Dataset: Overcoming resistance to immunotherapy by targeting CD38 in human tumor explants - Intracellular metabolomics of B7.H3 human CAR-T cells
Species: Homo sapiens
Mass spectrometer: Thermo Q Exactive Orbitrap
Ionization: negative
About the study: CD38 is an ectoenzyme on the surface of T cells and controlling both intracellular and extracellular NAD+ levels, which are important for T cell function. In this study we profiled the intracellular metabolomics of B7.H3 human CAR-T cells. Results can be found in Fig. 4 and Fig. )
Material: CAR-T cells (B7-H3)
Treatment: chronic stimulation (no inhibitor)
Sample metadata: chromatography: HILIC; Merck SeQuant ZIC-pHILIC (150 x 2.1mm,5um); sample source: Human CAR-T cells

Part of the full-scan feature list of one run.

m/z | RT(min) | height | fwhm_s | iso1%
291.088 | 11.75 | 2.5e5 | 15 | -
461.057 | 11.75 | 2.3e5 | 14 | -
227.031 | 11.75 | 2.1e5 | 19 | -
246.025 | 11.75 | 1.8e5 | 11 | -
154.998 | 11.75 | 1.8e5 | 18 | -
94.977 | 11.75 | 1.7e5 | 18 | -
143.035 | 11.75 | 1.7e5 | 16 | -
406.902 | 11.75 | 1.6e5 | 21 | -
358.880 | 11.75 | 1.5e5 | 21 | -
328.925 | 11.75 | 1.4e5 | 29 | -
273.072 | 11.75 | 1.4e5 | 15 | -
257.924 | 11.77 | 2.1e5 | 39 | -
315.035 | 11.77 | 1.9e5 | 16 | -
333.046 | 11.77 | 1.9e5 | 29 | -
228.931 | 11.77 | 1.6e5 | 19 | -
220.936 | 11.77 | 1.6e5 | 25 | -
294.993 | 11.77 | 1.5e5 | 35 | -
313.019 | 11.79 | 6.0e5 | 13 | -
194.905 | 11.79 | 4.7e5 | 13 | -
276.931 | 11.79 | 3.3e5 | 36 | -
221.030 | 11.79 | 3.0e5 | 11 | -
272.883 | 11.79 | 2.3e5 | 12 | -
320.895 | 11.79 | 1.6e5 | 27 | -
360.970 | 11.79 | 1.5e5 | 19 | -
263.041 | 11.81 | 2.9e5 | 30 | -
477.068 | 11.81 | 2.9e5 | 14 | -
386.986 | 11.81 | 1.5e5 | 12 | -
229.035 | 11.81 | 1.5e5 | 29 | -
305.051 | 11.83 | 1.3e6 | 9 | 10
157.014 | 11.83 | 8.1e5 | 11 | 8
187.024 | 11.83 | 6.4e5 | 11 | -
113.024 | 11.83 | 5.8e5 | 13 | -
468.958 | 11.83 | 5.7e5 | 8 | 21
233.030 | 11.83 | 4.4e5 | 20 | -
340.930 | 11.83 | 3.6e5 | 8 | -
384.066 | 11.83 | 3.4e5 | 13 | -
251.003 | 11.83 | 2.6e5 | 8 | -
290.099 | 11.83 | 2.2e5 | 15 | -
416.977 | 11.83 | 2.0e5 | 8 | -
372.970 | 11.83 | 1.7e5 | 26 | -
267.035 | 11.83 | 1.6e5 | 22 | -
168.981 | 11.83 | 1.5e5 | 8 | -
96.977 | 11.85 | 7.2e5 | 5 | -
269.014 | 11.85 | 5.6e5 | 8 | -
85.029 | 11.85 | 4.6e5 | 12 | -
262.952 | 11.85 | 4.1e5 | 8 | -
204.014 | 11.85 | 3.9e5 | 14 | -
231.014 | 11.85 | 3.7e5 | 9 | -
381.078 | 11.85 | 2.1e5 | 19 | -
279.035 | 11.85 | 2.0e5 | 16 | -
166.975 | 11.85 | 2.0e5 | 8 | -
235.026 | 11.85 | 1.9e5 | 13 | -
318.094 | 11.85 | 1.9e5 | 12 | -
494.954 | 11.85 | 1.8e5 | 8 | -
301.067 | 11.87 | 2.9e5 | 16 | -
174.004 | 11.87 | 2.7e5 | 13 | -
398.967 | 11.87 | 2.2e5 | 12 | -
126.019 | 11.87 | 2.0e5 | 18 | -
132.995 | 11.89 | 9.4e5 | 5 | -
229.082 | 11.89 | 3.1e5 | 12 | -
88.985 | 11.89 | 2.3e5 | 4 | -
150.962 | 11.89 | 2.3e5 | 9 | -
102.019 | 11.89 | 1.7e5 | 11 | -
345.057 | 11.91 | 1.2e6 | 13 | 17
151.051 | 11.91 | 1.5e5 | 18 | -
163.051 | 11.91 | 1.4e5 | 11 | -
88.985 | 11.93 | 6.8e5 | 5 | -
303.999 | 11.93 | 3.9e5 | 8 | -
588.074 | 11.93 | 2.4e5 | 11 | -
639.135 | 11.93 | 2.3e5 | 14 | -
400.983 | 11.93 | 1.9e5 | 12 | -
417.039 | 11.93 | 1.8e5 | 6 | -
410.985 | 11.93 | 1.5e5 | 8 | -
306.014 | 11.95 | 1.2e6 | 9 | -
96.977 | 11.95 | 8.3e5 | 8 | -
611.145 | 11.95 | 8.2e5 | 12 | 30
88.990 | 11.95 | 7.9e5 | 12 | -
614.149 | 11.95 | 5.7e5 | 12 | 20
191.965 | 11.95 | 4.1e5 | 13 | -
432.984 | 11.95 | 2.1e5 | 6 | -
361.021 | 11.95 | 1.9e5 | 9 | -
262.024 | 11.95 | 1.8e5 | 7 | -
88.978 | 11.95 | 1.7e5 | 6 | -
166.965 | 11.95 | 1.6e5 | 11 | -
129.092 | 11.95 | 1.5e5 | 16 | -
88.984 | 11.97 | 8.4e5 | 7 | -
308.072 | 11.97 | 7.7e5 | 13 | 26
263.021 | 11.97 | 5.0e5 | 11 | -
233.010 | 11.97 | 4.9e5 | 9 | -
321.007 | 11.97 | 3.7e5 | 11 | -
137.991 | 11.97 | 3.3e5 | 19 | -
238.950 | 11.97 | 2.6e5 | 11 | -
306.570 | 11.97 | 2.4e5 | 11 | -
89.010 | 11.97 | 2.3e5 | 11 | -
245.010 | 11.97 | 2.1e5 | 8 | -
235.972 | 11.97 | 2.0e5 | 8 | -
397.984 | 11.97 | 1.8e5 | 9 | -
261.005 | 11.97 | 1.7e5 | 11 | -
420.901 | 11.97 | 1.7e5 | 5 | -
384.988 | 11.97 | 1.6e5 | 12 | -
284.953 | 11.97 | 1.5e5 | 7 | -
320.006 | 11.97 | 1.5e5 | 9 | -
264.946 | 11.99 | 1.3e6 | 8 | -
300.913 | 11.99 | 1.2e6 | 8 | -
314.945 | 11.99 | 1.2e6 | 15 | 11
281.960 | 11.99 | 1.2e6 | 9 | -
226.931 | 11.99 | 1.1e6 | 8 | -
221.938 | 11.99 | 9.9e5 | 11 | -
202.941 | 11.99 | 6.7e5 | 9 | -
131.998 | 11.99 | 6.5e5 | 12 | -
203.983 | 11.99 | 6.3e5 | 8 | -
128.968 | 11.99 | 5.6e5 | 9 | 14
313.949 | 11.99 | 5.4e5 | 16 | -
114.984 | 11.99 | 5.2e5 | 14 | -
236.968 | 11.99 | 4.1e5 | 11 | -
322.949 | 11.99 | 3.9e5 | 8 | -
504.927 | 11.99 | 3.8e5 | 18 | 29
88.992 | 11.99 | 3.8e5 | 7 | -
216.939 | 11.99 | 3.3e5 | 11 | -
263.949 | 11.99 | 3.3e5 | 8 | -
149.954 | 11.99 | 3.2e5 | 11 | -
289.000 | 11.99 | 3.1e5 | 11 | -
308.953 | 11.99 | 3.0e5 | 7 | -
126.944 | 11.99 | 3.0e5 | 9 | -
594.925 | 11.99 | 2.7e5 | 11 | -
402.924 | 11.99 | 2.6e5 | 12 | -
200.952 | 11.99 | 2.5e5 | 14 | -
96.985 | 11.99 | 2.5e5 | 214 | -
88.965 | 11.99 | 2.3e5 | 8 | -
277.000 | 11.99 | 2.2e5 | 9 | -
306.925 | 11.99 | 2.2e5 | 8 | -
158.009 | 11.99 | 2.1e5 | 16 | -
186.969 | 11.99 | 2.1e5 | 6 | -
342.923 | 11.99 | 2.0e5 | 7 | -
264.055 | 11.99 | 1.9e5 | 11 | -
332.956 | 11.99 | 1.9e5 | 12 | -
409.937 | 11.99 | 1.5e5 | 13 | -
284.961 | 11.99 | 1.4e5 | 8 | -
138.987 | 12.01 | 1.2e6 | 20 | -
211.971 | 12.01 | 1.0e6 | 19 | -
197.957 | 12.01 | 6.1e5 | 25 | -
391.926 | 12.01 | 4.4e5 | 20 | -
120.977 | 12.01 | 3.5e5 | 15 | -
454.870 | 12.01 | 3.2e5 | 8 | -
244.972 | 12.01 | 3.2e5 | 12 | -
402.994 | 12.01 | 2.7e5 | 13 | -
410.933 | 12.01 | 2.0e5 | 15 | -
504.944 | 12.01 | 1.6e5 | 11 | -
375.029 | 12.01 | 1.5e5 | 8 | -
424.906 | 12.01 | 1.4e5 | 11 | -
271.937 | 12.03 | 1.1e6 | 19 | 26
283.956 | 12.03 | 2.3e5 | 8 | -
144.945 | 12.03 | 2.3e5 | 9 | -
400.926 | 12.03 | 2.1e5 | 12 | -
333.026 | 12.03 | 1.9e5 | 9 | -
128.980 | 12.03 | 1.8e5 | 15 | -
149.994 | 12.03 | 1.4e5 | 22 | -
312.942 | 12.05 | 1.2e6 | 13 | -
424.919 | 12.05 | 7.2e5 | 13 | 10
251.961 | 12.05 | 3.5e5 | 15 | -
536.897 | 12.05 | 3.0e5 | 11 | -
199.953 | 12.05 | 3.0e5 | 25 | -
440.893 | 12.05 | 2.3e5 | 11 | -
392.923 | 12.07 | 9.3e5 | 21 | 25
272.935 | 12.07 | 7.4e5 | 18 | -
426.893 | 12.07 | 5.3e5 | 20 | 25
648.875 | 12.07 | 3.5e5 | 13 | -
469.904 | 12.07 | 2.6e5 | 22 | -
664.848 | 12.07 | 2.5e5 | 12 | -
390.036 | 12.07 | 2.2e5 | 9 | -
444.904 | 12.08 | 1.2e6 | 20 | 23
347.920 | 12.08 | 8.5e5 | 19 | -
470.900 | 12.08 | 5.7e5 | 20 | 35
384.937 | 12.08 | 2.3e5 | 20 | -
334.924 | 12.08 | 1.4e5 | 6 | -
391.032 | 12.10 | 6.3e5 | 13 | 17
443.907 | 12.10 | 3.0e5 | 14 | -
548.877 | 12.10 | 2.0e5 | 11 | 33
185.009 | 12.10 | 1.6e5 | 14 | -
442.017 | 12.12 | 3.8e5 | 14 | -
142.998 | 12.12 | 3.1e5 | 54 | -
244.929 | 12.12 | 1.9e5 | 8 | -
150.962 | 12.14 | 3.3e5 | 12 | -
216.934 | 12.14 | 1.7e5 | 8 | -
370.898 | 12.14 | 1.5e5 | 7 | -
262.952 | 12.16 | 4.3e5 | 15 | -
208.937 | 12.16 | 2.5e5 | 8 | -
123.902 | 12.16 | 2.2e5 | 160 | -
203.019 | 12.16 | 1.4e5 | 11 | -
118.942 | 12.18 | 5.2e5 | 9 | -
351.037 | 12.18 | 2.3e5 | 13 | -
272.041 | 12.20 | 1.2e6 | 12 | 11
217.035 | 12.20 | 1.1e6 | 12 | 10
293.051 | 12.20 | 1.1e6 | 12 | 12
99.009 | 12.20 | 5.1e5 | 18 | -
275.040 | 12.20 | 4.5e5 | 11 | -
340.930 | 12.20 | 4.1e5 | 12 | 14
231.014 | 12.20 | 2.7e5 | 40 | -
138.970 | 12.20 | 2.4e5 | 8 | -
216.909 | 12.20 | 2.2e5 | 8 | -
